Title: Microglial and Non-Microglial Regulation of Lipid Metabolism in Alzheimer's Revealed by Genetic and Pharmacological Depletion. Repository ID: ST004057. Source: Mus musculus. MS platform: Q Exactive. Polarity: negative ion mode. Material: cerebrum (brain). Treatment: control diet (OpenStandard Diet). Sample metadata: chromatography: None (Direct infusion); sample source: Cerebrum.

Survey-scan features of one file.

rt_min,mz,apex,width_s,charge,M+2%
0.21,976.782,2.1e4,4,-,-
0.22,877.624,2.1e4,11,-,-
0.23,784.484,7.5e4,7,-,-
0.23,762.999,5.9e4,7,-,-
0.23,665.438,5.8e4,6,-,-
0.23,834.565,4.4e4,7,-,-
0.23,806.527,4.0e4,14,-,-
0.23,771.475,3.4e4,5,-,-
0.23,795.514,3.3e4,8,-,-
0.23,913.578,3.2e4,7,-,-
0.23,998.829,3.1e4,6,-,-
0.23,599.319,3.0e4,4,-,-
0.23,593.492,3.0e4,4,-,-
0.23,651.442,2.7e4,7,-,-
0.23,768.543,2.5e4,8,-,-
0.23,842.503,2.5e4,3,-,-
0.23,817.500,2.4e4,5,-,-
0.23,911.558,2.3e4,15,-,-
0.23,621.450,2.3e4,5,-,-
0.23,559.471,2.1e4,6,-,-
0.23,774.998,2.1e4,5,-,-
0.23,700.482,2.0e4,3,-,-
0.23,866.589,1.9e4,6,-,-
0.24,586.322,3.0e4,3,-,-
0.24,751.436,2.4e4,4,-,-
0.25,710.431,3.2e4,12,-,-
0.27,583.471,1.8e4,4,-,-
0.27,685.319,1.7e4,5,-,-
0.27,587.501,1.5e4,4,-,-
0.28,806.544,6.7e4,14,-,-
0.28,981.842,2.4e4,4,-,-
0.29,586.495,2.1e4,4,-,-
0.29,871.532,1.6e4,3,-,-
0.29,822.543,1.6e4,4,-,-
0.33,635.448,4.0e4,3,-,-
0.33,718.440,2.8e4,10,-,-
0.33,780.528,2.6e4,5,-,-
0.33,651.443,1.7e4,4,-,-
0.34,773.490,1.6e5,2,2,-
0.34,772.484,1.5e5,2,-,-
0.34,780.515,1.5e5,2,-,-
0.34,747.477,1.5e5,2,2,-
0.34,674.482,1.5e5,3,-,-
0.34,560.453,1.5e5,4,-,-
0.34,610.449,1.4e5,2,-,-
0.34,809.934,1.4e5,3,-,-
0.34,721.335,1.4e5,3,1,-
0.34,760.484,1.4e5,3,2,-
0.34,739.505,1.4e5,3,-,-
0.34,784.547,1.3e5,2,-,-
0.34,808.928,1.3e5,3,-,-
0.34,643.381,1.3e5,3,1,-
0.34,593.448,1.3e5,3,-,-
0.34,684.942,1.3e5,2,-,-
0.34,942.923,1.2e5,2,-,-
0.34,634.946,1.2e5,3,-,-
0.34,790.936,1.2e5,3,-,-
0.34,772.526,1.2e5,2,-,-
0.34,850.927,1.2e5,2,-,-
0.34,866.502,1.2e5,2,-,-
0.34,801.403,1.2e5,2,-,-
0.34,743.439,1.2e5,3,-,-
0.34,812.541,1.2e5,4,-,-
0.34,667.942,1.2e5,4,-,-
0.34,773.530,1.1e5,2,-,-
0.34,630.375,1.1e5,3,-,-
0.34,717.939,1.1e5,3,-,-
0.34,757.383,1.1e5,2,1,-
0.34,762.505,1.1e5,2,2,-
0.34,680.954,1.1e5,2,-,-
0.34,891.920,1.0e5,2,-,-
0.34,723.476,1.0e5,3,2,-
0.34,941.917,1.0e5,3,-,-
0.34,699.494,1.0e5,3,1,-
0.34,660.446,1.0e5,3,-,-
0.34,976.420,1.0e5,3,-,-
0.34,713.492,1.0e5,2,2,-
0.34,890.929,1.0e5,2,-,-
0.34,758.931,1.0e5,3,-,-
0.34,710.444,9.8e4,3,-,-
0.34,712.484,9.7e4,2,-,-
0.34,843.431,9.6e4,2,-,-
0.34,767.935,9.6e4,3,-,-
0.34,650.941,9.5e4,3,1,-
0.34,703.299,9.5e4,2,-,-
0.34,950.920,9.4e4,3,-,-
0.34,734.939,9.3e4,2,-,-
0.34,764.522,9.1e4,3,-,-
0.34,598.359,8.9e4,2,-,-
0.34,750.934,8.9e4,2,-,-
0.34,580.962,8.8e4,4,-,-
0.34,802.557,8.7e4,3,1,-
0.34,690.942,8.7e4,4,-,-
0.34,821.514,8.7e4,2,1,-
0.34,817.932,8.6e4,3,-,-
0.34,826.431,8.2e4,3,2,-
0.34,732.479,8.2e4,2,1,89
0.34,909.423,8.1e4,2,2,-
0.34,926.424,8.0e4,3,2,-
0.34,900.924,7.9e4,3,2,-
0.34,809.515,7.9e4,2,-,-
0.34,856.927,7.9e4,2,-,-
0.34,633.331,7.7e4,2,-,-
0.34,613.301,7.6e4,2,-,-
0.34,933.920,7.5e4,3,-,-
0.34,650.401,7.5e4,2,-,-
0.34,893.427,7.4e4,3,-,-
0.34,910.550,7.4e4,3,-,-
0.34,604.325,7.4e4,2,-,-
0.34,776.434,7.3e4,3,-,-
0.34,726.438,7.3e4,3,-,-
0.34,710.970,7.3e4,2,-,-
0.34,815.562,7.2e4,2,-,-
0.34,784.484,7.1e4,3,2,-
0.34,834.485,7.0e4,3,-,-
0.34,587.318,6.9e4,2,-,-
0.34,792.542,6.9e4,2,-,-
0.34,581.512,6.8e4,3,-,-
0.34,913.527,6.8e4,3,-,-
0.34,740.940,6.6e4,3,-,-
0.34,590.949,6.5e4,3,-,-
0.34,883.924,6.5e4,3,-,-
0.34,859.426,6.5e4,2,2,-
0.34,571.289,6.3e4,4,-,-
0.34,684.539,6.3e4,2,-,-
0.34,722.467,6.2e4,3,2,-
0.34,807.498,6.1e4,2,-,-
0.34,557.309,6.1e4,2,-,-
0.34,867.929,6.0e4,3,-,-
0.34,834.565,5.9e4,4,-,-
0.34,601.950,5.8e4,3,-,-
0.34,829.461,5.7e4,3,-,-
0.34,833.927,5.7e4,3,-,-
0.34,997.825,5.6e4,2,-,-
0.34,840.932,5.5e4,3,-,-
0.34,742.537,5.4e4,3,-,-
0.34,553.278,5.4e4,3,-,-
0.34,607.471,5.4e4,3,-,-
0.34,835.585,5.3e4,2,-,-
0.34,776.557,5.3e4,3,-,-
0.34,596.469,5.3e4,3,-,-
0.34,854.494,5.2e4,3,-,-
0.34,783.930,5.2e4,3,1,-
0.34,876.620,5.1e4,3,-,-
0.34,759.477,5.1e4,3,2,-
0.34,727.544,5.0e4,3,-,-
0.34,845.608,4.9e4,3,-,-
0.34,740.008,4.9e4,4,-,-
0.34,647.463,4.9e4,3,-,-
0.34,796.484,4.9e4,3,2,-
0.34,770.504,4.8e4,3,-,-
0.34,956.921,4.6e4,3,-,-
0.34,812.443,4.5e4,3,-,-
0.34,567.272,4.5e4,3,-,-
0.34,960.932,4.5e4,3,-,-
0.34,831.536,4.4e4,3,-,-
0.34,992.416,4.3e4,3,-,-
0.34,623.465,4.3e4,3,-,-
0.34,730.545,4.1e4,4,-,-
0.34,655.549,4.0e4,3,-,-
0.34,628.909,4.0e4,3,-,-
0.34,747.495,4.0e4,3,-,-
0.34,719.466,4.0e4,3,-,-
0.34,983.916,3.9e4,3,-,-
0.34,870.619,3.9e4,3,-,-
0.34,787.566,3.9e4,3,-,-
0.34,818.531,3.9e4,3,-,-
0.34,746.468,3.6e4,3,-,-
0.34,685.515,3.6e4,3,-,-
0.34,988.840,3.4e4,7,-,-
0.34,721.461,3.4e4,3,-,-
0.34,795.372,3.3e4,3,-,-
0.34,806.930,3.3e4,3,-,-
0.34,771.475,3.2e4,5,-,-
0.34,907.531,3.2e4,7,-,-
0.34,783.435,3.2e4,3,-,-
0.34,880.504,3.1e4,3,-,-
0.34,830.589,3.0e4,4,-,-
0.34,967.921,2.9e4,3,-,-
0.35,585.486,2.8e4,10,-,-
0.36,768.436,2.1e4,5,-,-
0.39,781.530,2.1e4,4,-,-
0.40,605.455,1.9e4,4,-,-
0.41,843.431,7.2e4,3,-,-
0.41,711.475,5.7e4,3,-,-
0.41,589.460,2.7e4,8,-,-
0.41,818.578,1.5e4,5,-,-
0.42,750.542,1.5e5,3,-,-
0.42,749.477,1.4e5,2,-,-
0.42,808.511,1.4e5,2,-,-
0.42,834.581,1.3e5,2,-,-
0.42,879.498,1.3e5,3,-,-
0.42,726.541,1.2e5,2,1,-
0.42,826.431,1.1e5,3,2,-
0.42,886.604,1.0e5,9,-,-
0.42,660.446,9.9e4,4,-,-
0.42,959.420,9.9e4,3,-,-
0.42,695.475,9.2e4,3,-,-
0.42,933.920,8.8e4,2,-,-
0.42,809.550,8.8e4,3,-,-
